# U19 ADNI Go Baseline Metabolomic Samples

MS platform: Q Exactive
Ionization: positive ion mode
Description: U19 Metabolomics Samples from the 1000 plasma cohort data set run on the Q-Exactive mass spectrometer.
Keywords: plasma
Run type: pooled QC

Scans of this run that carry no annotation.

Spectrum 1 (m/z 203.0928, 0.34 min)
60.9344 4
62.9005 5
78.9260 4
83.9896 4
90.9771 13
101.0600 12
107.0604 5
123.8623 5
128.9508 11
133.9749 7
135.0029 7
144.9920 5
158.0711 8
161.9688 5
163.9402 7
184.1331 15
203.0926 100

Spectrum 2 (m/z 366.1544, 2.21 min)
52.9504 6
68.8896 6
90.9771 33
220.9351 7
230.1172 27
254.0930 7
258.1483 25
276.1593 20
276.9225 7
315.6743 7
318.9837 8
320.1124 81
321.1164 13
338.1590 9
366.1543 100

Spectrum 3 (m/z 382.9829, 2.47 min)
80.9456 2
92.1098 2
106.0529 14
106.0785 2
213.9618 5
314.9951 100
315.9976 14
316.9916 4
360.9725 6

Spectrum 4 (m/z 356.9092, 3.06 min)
80.9484 7
90.9770 100
220.9344 73
288.9216 26

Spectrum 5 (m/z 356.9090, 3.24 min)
52.9619 4
80.0447 5
80.9485 5
82.9454 6
90.9771 100
96.9222 6
102.0831 5
220.9342 65
221.9368 6
234.1673 5
288.9219 31
327.3038 5

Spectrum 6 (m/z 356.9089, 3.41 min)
80.9484 7
82.9453 7
90.9771 100
91.8871 9
96.9220 4
157.1180 5
194.1145 4
208.2249 5
220.9343 69
288.9214 21

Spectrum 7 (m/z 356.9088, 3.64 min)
55.9929 3
80.9484 10
90.9770 100
170.9579 4
220.9343 57
272.7116 4
288.9214 16

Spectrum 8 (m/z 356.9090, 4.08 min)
58.0052 3
80.9484 8
90.9771 100
96.9220 6
101.8499 3
116.8863 3
123.9722 4
151.9083 4
207.2466 3
220.9342 65
221.9371 4
244.8703 4
288.9212 27

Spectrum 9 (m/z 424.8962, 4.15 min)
65.9069 4
67.0271 4
80.9484 17
90.9770 100
157.1561 6
173.0145 5
220.9343 65
241.9725 5
248.1151 5
288.9211 34
392.6937 6
394.3635 5

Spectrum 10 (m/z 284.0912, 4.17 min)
74.9609 3
80.9484 88
90.9771 24
95.0496 3
103.0711 3
153.1762 3
198.1442 4
216.9223 5
266.0807 100
267.0844 22
284.0912 68

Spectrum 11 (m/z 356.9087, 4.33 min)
62.9826 3
67.9565 3
80.9483 6
82.9454 4
90.9770 100
210.0865 4
220.9342 64
269.2097 4
288.9220 25
308.8323 4
315.8408 5

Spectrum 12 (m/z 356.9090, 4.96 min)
80.9484 10
82.9454 7
83.0396 4
90.9771 100
127.0737 5
220.9341 61
228.9194 5
288.9209 29
340.1981 5

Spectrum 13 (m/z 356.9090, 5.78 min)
69.0070 4
80.9483 10
82.9453 4
90.9770 100
91.9263 4
143.1559 4
158.9032 5
168.9191 5
175.8999 5
220.9340 44
288.9215 16
346.6712 4

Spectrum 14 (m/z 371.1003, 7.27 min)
73.0474 11
80.9484 8
90.9770 100
91.0578 27
104.9356 6
118.8763 6
125.9022 7
158.9636 6
184.8883 17
188.9100 6
225.0296 6
236.9072 7
260.8803 6
285.0100 8
299.0610 8

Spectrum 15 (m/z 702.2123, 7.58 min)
73.0474 34
91.0577 100
92.0575 6
149.0450 16
167.0551 28
223.0633 63
224.0652 7
225.0429 25
227.0219 6
239.0945 5
268.9781 12
281.0515 13
285.0090 45
297.0824 12
299.0610 52
300.0617 16
301.0597 5
341.0176 7
355.0692 95
356.0693 27
357.0676 9
359.0275 40
360.0284 16
371.1007 27
372.1017 12
373.0803 9
429.0875 24
430.0897 7

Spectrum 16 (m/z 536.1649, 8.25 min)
63.9550 3
73.0474 8
75.0746 3
80.9484 3
90.9770 10
91.0578 15
149.0447 33
167.0553 34
168.0546 4
184.8888 3
199.0699 3
221.0845 3
223.0638 5
225.0425 5
239.0947 8
281.0511 17
282.0520 4
283.0304 4
298.8742 3
299.0611 100
300.0611 23
301.0577 4
318.7913 4
344.9763 10
345.9742 4
346.9738 4
359.0284 6
415.0359 7

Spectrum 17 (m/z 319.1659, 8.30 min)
64.9780 1
66.0346 1
70.9546 1
71.8861 1
90.9770 10
106.9510 1
110.0595 1
181.8821 1
182.8941 1
184.8887 27
193.1074 1
213.1134 2
251.8048 1
252.8756 4
281.2568 1
319.1660 100

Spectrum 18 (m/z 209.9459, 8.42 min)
60.0815 9
64.0164 21
80.9484 39
84.9602 100
85.9635 17
86.9561 20
86.9644 11
88.0375 6
88.9530 22
102.9706 20
106.1446 6
118.0350 15
119.8687 7
123.9734 7
125.9864 24
126.1018 9
126.9896 13
128.0193 20
129.9791 9
136.0455 7
143.9968 36
145.0001 11
146.0297 99
147.0252 9
151.0389 21
163.9768 11
164.0401 11
199.0392 9

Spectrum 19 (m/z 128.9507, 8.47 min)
72.9377 2
77.9993 6
84.0449 5
84.0812 7
86.0068 4
87.0045 100
87.0557 3
88.9530 6
96.0097 15
97.0079 2
111.9685 4
112.9669 4
113.9638 70

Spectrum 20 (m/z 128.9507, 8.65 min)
77.9993 7
84.0449 2
84.0812 4
86.0068 8
87.0045 100
88.9529 3
96.0097 13
97.0078 2
111.9685 5
113.9638 76
